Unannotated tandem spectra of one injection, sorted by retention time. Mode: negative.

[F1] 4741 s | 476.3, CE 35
279.2:999

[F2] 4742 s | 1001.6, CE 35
829.7:999 933.7:523 983.6:427 881.3:342 478.4:232 501.5:172 775.0:135 476.4:131 889.9:116

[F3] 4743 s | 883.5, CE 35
329.4:999 627.3:293 465.3:283 571.4:152 721.4:112 553.4:95 391.3:54 255.2:51 645.4:32

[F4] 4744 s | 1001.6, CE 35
667.6:999 477.3:635 476.3:597 941.3:573 741.6:441 942.5:348 500.1:315 903.5:311 971.8:220 467.6:171 865.5:161 983.3:158 502.0:130 677.9:123 304.4:123 821.5:94

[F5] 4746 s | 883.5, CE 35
329.4:999 465.3:363 627.4:246 571.4:204 721.4:140 553.2:112 391.3:72 255.2:32 297.2:31 293.3:27

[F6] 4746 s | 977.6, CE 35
941.7:999 814.0:275 761.6:220 897.9:216 947.0:209 477.3:199 500.3:170 948.1:166 878.9:157 476.6:132 929.4:125 797.1:123 887.3:115 664.6:107 451.4:80 865.8:78 876.7:77 918.6:72 452.6:67 841.3:44 535.3:33 917.9:32

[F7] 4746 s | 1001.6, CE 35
922.6:999 966.6:359 718.3:297 661.3:251 716.2:164 953.9:158 663.5:147 943.7:112 984.1:97 904.5:84 634.4:81 304.2:79 501.5:68

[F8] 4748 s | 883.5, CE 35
329.3:999 627.4:348 465.3:336 721.5:180 553.3:143 571.4:123 391.3:84 255.3:65 645.5:24

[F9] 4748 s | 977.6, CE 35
279.2:999 897.5:839 931.6:787 917.6:404 941.9:390 846.4:274 500.2:269 644.6:232 939.4:187 477.5:177 918.5:160 884.9:149 302.9:149 947.9:143 879.6:142 778.4:138 557.3:126 941.2:125 280.5:111 665.6:50

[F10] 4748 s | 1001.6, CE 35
502.6:999 780.4:893 666.5:872 844.1:500 942.8:468 478.1:454 903.7:430 967.1:423 943.8:401 501.0:398 503.4:291

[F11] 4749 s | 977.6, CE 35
935.2:999 941.0:910 932.9:831 696.3:825 698.6:682 557.5:680 536.4:630 919.6:614 880.6:598 916.7:572 774.4:513 917.5:432 942.6:372 476.4:367 898.6:367 500.2:269 641.7:216 910.8:211 705.5:181 445.8:158 387.5:147 279.8:101

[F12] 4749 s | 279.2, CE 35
261.2:999 259.3:133 243.1:58 244.0:57 279.2:47 217.1:27

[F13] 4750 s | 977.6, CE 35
941.4:999 476.3:761 909.8:543 477.2:536 478.3:498 553.7:456 279.3:453 919.7:403 942.0:353 940.4:280 897.8:194 889.6:135 958.6:127 479.5:123 824.6:122 946.2:114 931.7:110 405.4:109 280.3:99 723.4:89 523.6:88 939.6:39

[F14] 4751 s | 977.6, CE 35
500.3:999 942.6:734 476.2:719 478.4:462 962.4:462 959.8:299 623.2:252 932.3:238 477.3:222 916.6:209 918.5:191 910.4:175 911.5:156 928.4:121 785.2:87 941.9:79 736.7:76 501.7:76 960.4:61 751.0:48 898.9:41

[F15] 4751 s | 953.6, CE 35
476.4:999 892.5:454 873.6:383 639.1:368 855.6:349 931.3:325 885.7:310 682.9:230 713.7:200 659.2:172 797.6:152 780.7:138 894.7:138 893.8:133 781.6:118 847.4:97 884.4:95 921.3:91 909.2:83 711.4:80 779.6:73 645.8:72

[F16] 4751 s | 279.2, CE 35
261.3:999 259.4:105 243.3:48 235.1:39 244.0:23 251.5:22 235.8:21

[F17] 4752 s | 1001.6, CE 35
922.7:999 958.5:787 928.5:752 962.4:412 501.4:398 648.0:299 944.7:271 984.8:224 886.5:169 502.3:142 477.8:130 931.6:127 397.3:122 943.9:118

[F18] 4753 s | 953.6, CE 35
476.4:999 894.4:910 923.4:470 592.3:450 585.5:380 735.2:348 871.7:328 873.5:298 793.5:255 550.5:152 803.4:149 879.8:148 885.8:142 785.7:84

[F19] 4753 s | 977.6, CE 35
942.7:999 477.5:928 898.6:693 476.1:573 500.1:508 833.5:452 585.5:324 454.5:322 501.3:286 934.5:268 817.4:227 370.4:207 691.5:206 916.8:180 402.2:175 917.9:140 885.8:98 502.0:79 280.3:77 888.4:45

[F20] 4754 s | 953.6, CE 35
886.6:999 280.4:975 582.4:925 824.6:838 637.3:771 924.2:711 476.3:698 762.2:554 629.4:459 936.4:414 893.3:319 423.3:251 810.6:250 296.4:247 747.5:233 480.2:233 918.5:229 874.5:224 477.0:189 553.8:177 713.0:160 797.1:154

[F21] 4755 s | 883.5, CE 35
329.3:999 465.3:384 627.4:284 330.4:142 553.4:142 721.6:139 571.6:96 466.4:81 391.2:75 255.3:62 628.4:58 722.6:54 645.4:33 293.3:24 297.2:23 554.3:23

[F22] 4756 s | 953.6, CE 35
476.3:999 839.2:368 797.6:350 894.5:263 909.5:256 873.6:237 884.0:200 884.9:163 641.3:157 613.3:131 777.3:112 885.8:104 888.1:91 864.5:91 397.0:80 399.3:80 736.6:75 431.5:72 755.5:65 585.5:62 934.2:52

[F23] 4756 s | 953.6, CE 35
476.6:999 477.5:658 831.6:325 872.0:325 904.2:261 791.4:253 691.8:222 936.3:213 912.5:199 909.5:197 496.1:162 805.7:88 863.8:74 886.6:37

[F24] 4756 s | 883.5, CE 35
329.2:999 330.3:849 628.3:390 465.3:310 466.4:262 627.3:252 722.6:244 572.5:159 553.4:137 255.3:127 554.4:126 629.4:118 721.7:101 331.3:97 391.3:91 571.4:74 392.2:74 294.3:52 646.3:48 467.4:47 573.4:47 256.2:42

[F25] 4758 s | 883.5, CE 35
329.3:999 465.3:346 627.4:336 571.5:162 553.3:151 330.4:151 721.5:147 391.3:76 628.4:75 722.4:68 255.3:54 466.3:52 297.1:44 572.4:30 293.4:25 256.3:24 554.4:24 409.2:22

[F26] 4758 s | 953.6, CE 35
886.4:999 857.0:649 910.7:552 641.3:378 936.1:371 682.5:324 476.5:278 922.1:251 831.8:223 880.7:211 822.9:207 500.0:169 895.7:168 864.2:154 400.2:149 619.0:135 477.5:128 874.4:128 774.2:127 378.2:103 690.2:88

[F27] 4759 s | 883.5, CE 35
329.3:999 330.3:656 628.3:280 466.3:271 465.3:220 627.4:157 554.4:118 331.4:115 722.6:113 392.3:99 572.4:97 391.2:83 255.3:82 467.3:80 629.4:74 571.4:65 553.6:59 573.4:37 721.8:36 646.4:33 826.5:30 555.5:29

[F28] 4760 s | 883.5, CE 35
329.3:999 465.3:348 627.4:335 330.3:193 721.6:165 553.3:155 571.4:123 628.4:92 391.3:88 466.4:84 255.3:68 645.4:59 297.2:50 572.4:41 722.6:32 554.4:23

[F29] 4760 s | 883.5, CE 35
329.3:999 330.3:815 628.4:445 465.3:328 466.3:310 722.5:225 627.3:203 572.5:160 571.4:114 554.4:109 392.4:88 391.4:84 553.3:81 255.3:80 629.4:64 331.3:59 723.6:58 256.4:47 573.4:38 646.5:35 721.6:34 467.4:33

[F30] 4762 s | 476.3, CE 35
279.3:999

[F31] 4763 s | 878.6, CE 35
818.5:999 747.6:74

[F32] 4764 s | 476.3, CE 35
279.3:999

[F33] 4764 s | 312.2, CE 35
293.3:999 294.3:951 211.1:274 197.1:243 171.1:186 275.3:170 212.1:167 276.3:160 201.1:150 198.2:126 199.1:99 227.1:87 172.1:72 169.2:67 202.2:56 183.1:50 181.1:45 200.1:42 249.3:37 266.3:32 228.3:30 265.2:30

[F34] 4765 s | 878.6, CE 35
818.6:999 747.6:67

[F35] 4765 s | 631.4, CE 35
455.6:999 407.3:476 435.5:426 585.3:366 613.3:365 614.0:244 555.4:199 497.4:155 595.1:132 495.4:112 465.7:103 409.5:94 257.2:89 499.2:76 453.5:74 459.3:69 523.3:65 283.2:62 569.2:60 519.8:54 299.1:47 530.3:46

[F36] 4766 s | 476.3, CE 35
279.3:999

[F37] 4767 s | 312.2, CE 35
293.3:999 294.3:941 211.1:349 197.1:287 276.2:260 171.0:238 275.2:218 212.2:213 201.1:204 198.1:160 172.1:113 199.1:105 227.2:102 202.2:92 169.0:68 292.7:61 181.2:53 183.2:53 200.2:43 228.2:33 195.2:31 249.2:29

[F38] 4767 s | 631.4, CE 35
455.5:999 435.5:442 613.5:389 407.4:262 453.4:143 600.4:141 465.2:111 391.6:108 585.4:98 423.5:91 497.5:84 587.5:75 555.5:71 505.4:68 595.5:66 513.6:57 495.5:49 433.6:47 593.4:46 535.0:40 571.5:40 439.8:34

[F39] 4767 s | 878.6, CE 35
818.5:999 747.6:78 819.6:22

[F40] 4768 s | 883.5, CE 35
329.3:999 465.3:303 627.4:297 571.4:176 721.6:161 553.5:120 391.2:104 255.3:95 297.1:29 645.2:25

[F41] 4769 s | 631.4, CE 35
455.5:999 435.4:533 613.0:529 407.4:384 423.3:236 613.7:202 555.5:199 513.4:198 595.3:192 571.5:189 495.2:136 585.2:127 451.2:120 487.5:112 569.9:94 439.5:80 526.3:75 614.5:71 507.5:71 525.4:68 453.7:62 340.6:56

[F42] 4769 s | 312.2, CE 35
293.3:999 294.3:838 211.1:288 197.2:247 171.1:181 275.2:175 201.1:173 276.2:165 212.2:157 198.2:129 199.2:109 172.1:76 227.2:69 202.1:62 169.2:60 292.6:52 181.1:47 265.4:40 200.2:37 183.2:34 170.4:33 195.1:31

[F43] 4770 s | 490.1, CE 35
454.2:999 452.3:21

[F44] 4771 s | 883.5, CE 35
329.3:999 465.3:350 627.4:301 571.4:138 721.6:120 553.4:118 255.3:86 391.3:50 297.1:33 645.4:30 725.5:28 315.1:24

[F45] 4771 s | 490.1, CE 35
454.2:999

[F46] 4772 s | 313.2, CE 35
295.3:999 294.3:979 201.0:670 277.3:394 171.0:221 276.2:189 183.2:185 212.1:140 198.1:135 197.1:112 199.2:98 172.1:96 211.1:90 202.1:78 293.3:72 213.1:71 195.2:57 228.2:37 267.3:35 292.6:34 266.2:33 269.2:29

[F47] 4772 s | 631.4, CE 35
455.4:999 456.4:853 435.6:693 436.3:587 614.5:550 613.6:439 407.6:421 497.6:299 586.2:234 408.4:226 555.5:221 526.6:178 556.5:176 495.3:88 353.4:86 263.2:82 423.2:73 596.5:73 572.5:63 390.3:61 466.4:59 531.4:58

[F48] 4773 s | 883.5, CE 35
329.3:999 465.3:361 627.4:335 571.4:186 721.5:146 391.3:115 553.5:91 255.3:59 297.1:32 645.5:30

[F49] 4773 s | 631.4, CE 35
407.5:999 456.5:866 613.5:846 455.4:709 436.5:622 614.3:493 586.6:278 408.4:267 555.6:244 571.7:222 423.5:217 596.1:216 435.5:183 525.3:154 409.2:149 495.5:138 496.5:132 596.7:127 424.4:118 454.8:113 465.3:111 477.7:105

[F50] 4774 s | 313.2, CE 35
295.2:999 294.3:868 201.1:640 277.3:430 171.1:300 276.2:234 183.2:177 212.1:153 293.6:126 198.2:107 202.1:101 197.1:100 172.1:99 211.1:91 213.2:84 200.4:69 199.2:63 195.2:51 269.4:43 228.3:40 182.3:39 250.2:38

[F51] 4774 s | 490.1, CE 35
454.2:999

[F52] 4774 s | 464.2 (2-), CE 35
736.3:999 375.3:870 255.2:646 553.3:521 241.1:444 753.5:438 687.5:417 673.3:379 391.4:316 575.4:261 428.3:227 737.4:226 376.3:176 777.4:173 754.5:163 688.7:160 576.1:118 357.2:105 669.6:105 223.0:103 554.3:101 426.2:90

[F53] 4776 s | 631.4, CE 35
455.3:999 456.6:995 614.4:641 613.4:594 407.5:482 596.2:411 436.4:401 423.9:381 435.6:270 408.5:233 466.1:206 556.5:205 496.6:198 440.3:190 514.3:184 594.4:183 431.3:169 589.3:167 552.4:165 586.7:163 526.5:154 564.3:140

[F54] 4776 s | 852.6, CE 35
792.6:999 729.5:100 311.3:72 806.5:62 721.5:54 834.5:38 711.7:22 527.3:20

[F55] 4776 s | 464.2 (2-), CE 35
736.5:999 375.3:946 753.5:786 255.3:587 241.1:580 553.4:544 673.3:543 391.3:490 688.6:389 687.7:245 737.5:244 446.2:222 427.7:217 223.1:216 754.4:194 336.3:179 777.5:172 428.3:167 575.4:158 357.3:153 256.4:129 383.6:125

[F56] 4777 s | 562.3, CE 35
502.4:999 472.3:60 277.2:35

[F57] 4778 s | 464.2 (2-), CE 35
375.3:999 736.3:956 255.3:716 553.4:543 753.5:454 391.4:392 687.6:383 241.1:352 575.4:350 673.3:335 428.2:246 376.3:221 754.5:192 554.3:176 451.4:161 737.4:155 297.0:143 688.6:138 336.3:136 345.3:130 293.2:120 392.2:110

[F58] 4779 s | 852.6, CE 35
792.5:999 721.5:104 526.3:28 793.5:21

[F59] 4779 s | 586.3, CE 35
526.3:999

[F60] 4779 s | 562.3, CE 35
502.3:999 472.5:55 526.1:26

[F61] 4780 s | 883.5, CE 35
329.3:999 465.3:342 627.4:317 553.3:145 330.3:142 571.4:119 721.4:96 391.3:90 466.2:68 628.4:64 255.2:55 645.4:42 722.5:34 311.2:29 554.4:29 572.4:28 297.1:26 392.4:23

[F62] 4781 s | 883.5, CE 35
329.3:999 330.3:761 628.3:411 465.2:373 466.4:288 627.3:235 722.6:181 554.4:173 572.5:131 391.3:106 331.4:96 571.5:93 629.3:93 553.5:89 255.3:71 467.3:60 392.3:60 646.4:43 573.3:41 645.5:38 723.6:37 256.2:34

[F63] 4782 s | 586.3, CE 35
526.3:999

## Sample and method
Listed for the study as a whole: food metagenome, blank sample
Instrument: LTQ-FT (Thermo Fisher Scientific)
Sample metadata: food: Pork hum; organism: food metagenome
Study: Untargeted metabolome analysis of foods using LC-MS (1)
